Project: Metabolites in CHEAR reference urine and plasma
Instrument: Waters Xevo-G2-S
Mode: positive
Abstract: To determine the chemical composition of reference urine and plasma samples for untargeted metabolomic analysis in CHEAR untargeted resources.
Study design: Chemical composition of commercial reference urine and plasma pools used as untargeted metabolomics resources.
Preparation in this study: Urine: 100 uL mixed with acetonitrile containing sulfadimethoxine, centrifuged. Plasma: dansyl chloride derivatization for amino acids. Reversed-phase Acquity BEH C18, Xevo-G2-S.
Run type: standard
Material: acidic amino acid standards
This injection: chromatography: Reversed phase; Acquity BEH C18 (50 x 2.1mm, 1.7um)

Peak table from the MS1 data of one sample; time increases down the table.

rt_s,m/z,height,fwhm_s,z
346,112.518,4.0e2,9,-
346,146.062,3.9e2,9,-
347,144.978,7.8e2,11,-
347,138.991,7.7e2,25,-
347,171.151,6.9e2,21,-
347,225.906,6.5e2,15,-
347,275.050,6.2e2,11,-
347,156.963,5.1e2,7,-
347,282.908,3.7e2,8,-
347,100.509,3.3e2,20,-
347,195.033,2.8e2,9,-
348,350.984,1.5e3,32,-
348,266.936,1.2e3,13,-
348,253.050,6.2e2,12,-
348,238.041,4.9e2,9,-
348,111.006,4.7e2,18,-
348,259.018,4.6e2,11,-
348,390.068,4.0e2,17,-
348,296.865,3.6e2,10,-
348,224.131,2.9e2,15,-
349,178.128,1.4e3,21,1
349,343.961,2.4e2,6,-
350,372.075,1.0e3,8,-
350,225.910,9.8e2,20,-
350,195.524,9.0e2,41,-
350,371.152,7.6e2,4,-
350,255.948,6.4e2,5,-
350,135.996,5.8e2,5,-
350,166.990,5.6e2,7,-
350,114.971,5.4e2,28,-
350,293.855,5.3e2,13,-
350,156.085,4.4e2,11,-
350,84.960,3.8e2,23,-
350,90.511,3.4e2,9,-
350,103.957,3.2e2,9,-
351,501.113,1.2e3,24,-
351,284.911,1.1e3,13,-
351,539.060,9.7e2,5,-
351,186.981,9.4e2,15,-
351,273.043,8.7e2,5,-
